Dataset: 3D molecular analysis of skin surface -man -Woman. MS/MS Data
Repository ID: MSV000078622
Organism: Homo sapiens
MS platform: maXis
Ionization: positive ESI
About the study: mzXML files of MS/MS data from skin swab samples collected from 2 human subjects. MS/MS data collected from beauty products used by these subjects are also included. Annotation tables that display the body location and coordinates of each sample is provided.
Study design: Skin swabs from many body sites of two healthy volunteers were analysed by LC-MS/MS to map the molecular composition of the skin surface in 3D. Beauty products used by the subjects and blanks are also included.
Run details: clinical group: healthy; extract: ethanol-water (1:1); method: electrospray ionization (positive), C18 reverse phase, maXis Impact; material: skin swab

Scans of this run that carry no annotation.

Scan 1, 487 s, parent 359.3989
Large, 20-100%: 341.303, 285.273, 267.268, 268.264, 123.118, 342.303, 165.165, 286.284, 343.318, 141.130, 299.153, 137.133, 212.825, 249.258

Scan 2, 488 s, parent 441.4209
Large, 20-100%: 439.317, 429.231, 333.243, 407.312, 241.193, 383.205, 383.318, 439.212, 439.380, 308.162, 439.433, 143.109, 315.171, 380.879

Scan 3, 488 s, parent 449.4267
Large, 20-100%: 382.301, 162.990, 443.837, 281.109, 308.243, 387.361, 123.116, 447.315, 447.109, 130.049, 240.245, 315.008, 431.344, 300.073

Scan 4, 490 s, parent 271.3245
Large, 20-100%: 243.235, 131.107, 101.059, 126.972, 173.154, 265.912, 150.140, 135.113, 143.111, 234.229, 103.073, 145.120, 130.945, 210.191

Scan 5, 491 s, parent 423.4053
Large, 20-100%: 421.298, 407.318, 353.264, 217.032, 289.292, 337.285, 421.221, 219.177, 322.323, 421.254, 206.984, 384.191, 217.108, 375.284

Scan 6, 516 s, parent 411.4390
Large, 20-100%: 331.024, 299.929, 308.855, 321.313, 127.952, 320.101, 369.769, 151.977, 180.898, 369.409, 396.351, 253.049, 333.181, 357.222

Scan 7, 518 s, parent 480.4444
Large, 20-100%: 477.847, 477.349, 298.933, 133.087, 142.092, 307.712, 478.868, 340.273, 254.295, 438.345, 478.322, 337.214, 89.063, 144.072

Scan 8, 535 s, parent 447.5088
Large, 20-100%: 197.227, 313.303, 255.269, 314.313, 141.164, 445.293, 381.294, 77.871, 256.276, 117.090, 361.229, 372.281, 198.229, 253.251

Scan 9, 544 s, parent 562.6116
Large, 20-100%: 560.386, 560.888
Medium, 5-20%: 135.001, 559.448, 271.161, 559.890, 479.123, 559.838, 393.209, 528.964, 362.914, 542.505, 207.121, 227.196

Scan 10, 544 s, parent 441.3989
Large, 20-100%: 439.334, 135.000, 125.084, 260.821, 424.280, 371.161, 438.222, 260.930, 287.966, 387.120, 394.947, 364.383, 421.403
Medium, 5-20%: 399.174

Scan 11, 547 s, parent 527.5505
Large, 20-100%: 525.286, 290.223, 314.207, 226.961, 242.939, 217.114, 300.855, 135.005, 129.995, 221.135, 242.186, 355.031, 435.773, 308.263

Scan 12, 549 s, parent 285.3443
Large, 20-100%: 257.244
Medium, 5-20%: 275.258, 239.237, 237.226, 94.070, 165.159, 109.117, 219.221, 210.754, 224.972, 158.121, 187.169, 215.051, 111.078

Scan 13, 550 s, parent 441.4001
Large, 20-100%: 439.236, 135.006, 374.847, 326.980, 315.022, 314.990, 315.174, 257.222, 348.987, 302.130, 371.246, 401.293, 387.125, 438.223

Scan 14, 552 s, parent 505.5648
Large, 20-100%: 255.265, 313.307, 197.227, 371.348, 256.267, 175.131, 251.182, 503.400, 198.231, 465.797, 226.949, 111.116, 289.156, 159.131

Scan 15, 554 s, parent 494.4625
Large, 20-100%: 315.068, 135.026, 271.256, 359.089, 491.364, 138.932, 328.000, 393.256, 271.030, 492.457, 363.188, 390.251, 427.334, 220.101

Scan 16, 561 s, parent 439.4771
Large, 20-100%: 437.392, 354.137, 373.181, 337.709, 437.507, 243.195, 273.149, 437.445, 399.360, 435.004, 315.119, 406.491

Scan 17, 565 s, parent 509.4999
Large, 20-100%: 507.415, 507.908, 299.288, 307.029, 484.451, 242.232, 473.524, 489.572, 387.143, 403.332, 484.363, 457.366, 490.590, 260.990

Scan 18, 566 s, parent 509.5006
Large, 20-100%: 507.326, 135.003, 262.250, 492.474, 142.932, 294.172, 507.794, 329.167, 224.235, 507.492, 236.233, 305.975, 490.451, 507.452

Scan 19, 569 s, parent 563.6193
Large, 20-100%: 561.409, 313.308, 559.416, 541.585, 324.276, 117.090, 206.984, 100.897, 213.185, 255.269, 282.301, 301.273, 362.924, 233.188

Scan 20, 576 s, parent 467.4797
Large, 20-100%: 464.293, 219.272, 281.229, 270.979, 249.915, 428.230, 419.503, 465.270, 323.832, 397.294, 464.345, 296.903, 355.141, 465.374

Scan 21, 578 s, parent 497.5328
Large, 20-100%: 494.564, 359.063, 494.957, 456.070, 496.011, 381.328, 495.241, 303.121, 387.965, 495.268, 495.409, 351.692, 494.811, 226.949

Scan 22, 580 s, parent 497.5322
Large, 20-100%: 122.098, 494.586, 226.942, 298.348, 495.414, 455.296, 312.998, 134.999, 379.427, 495.576, 495.195, 369.197, 451.372, 227.957

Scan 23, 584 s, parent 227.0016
Large, 20-100%: 158.966, 169.813, 182.957, 143.955, 107.071, 212.022, 167.143, 214.026, 183.084, 185.106, 198.109, 106.089

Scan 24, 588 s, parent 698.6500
Large, 20-100%: 696.391, 697.053, 226.946, 586.662, 695.347, 695.996, 135.115, 433.226, 562.475, 191.121, 311.296, 331.754, 675.565, 696.507

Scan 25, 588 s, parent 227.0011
Large, 20-100%: 158.963, 153.930, 117.062, 114.951, 197.104, 212.114, 185.130, 186.123, 193.104, 211.112, 225.109, 145.953, 167.147, 216.138

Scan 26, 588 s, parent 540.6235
Large, 20-100%: 522.489, 523.486, 505.477, 495.270, 304.984, 363.010, 270.980, 523.536, 538.370, 251.256, 404.076, 504.472, 537.687, 493.477

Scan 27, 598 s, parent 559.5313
Large, 20-100%: 315.011, 557.334, 382.986, 135.003, 540.705, 557.419, 402.311, 555.773, 495.000, 525.962, 202.991, 396.928, 220.942, 406.938

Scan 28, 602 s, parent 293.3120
Large, 20-100%: 160.132
Medium, 5-20%: 244.044, 161.137, 230.950, 106.087, 142.117, 158.961, 147.066, 235.048, 261.069

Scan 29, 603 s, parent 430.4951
Large, 20-100%: 428.367, 311.293, 309.282, 310.281, 312.299
Medium, 5-20%: 294.947, 428.431, 427.779, 291.152, 123.118, 310.054, 388.135, 423.706, 276.873

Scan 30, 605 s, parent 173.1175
Large, 20-100%: 131.072, 159.074, 155.056, 171.086, 145.084, 129.048, 132.058

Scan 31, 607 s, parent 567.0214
Large, 20-100%: 226.946, 362.923, 294.936, 363.973, 226.810, 298.034, 564.402, 498.787, 564.892, 564.494, 158.965, 293.138, 463.767, 150.007

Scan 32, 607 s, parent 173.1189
Large, 20-100%: 160.114, 171.091, 155.063
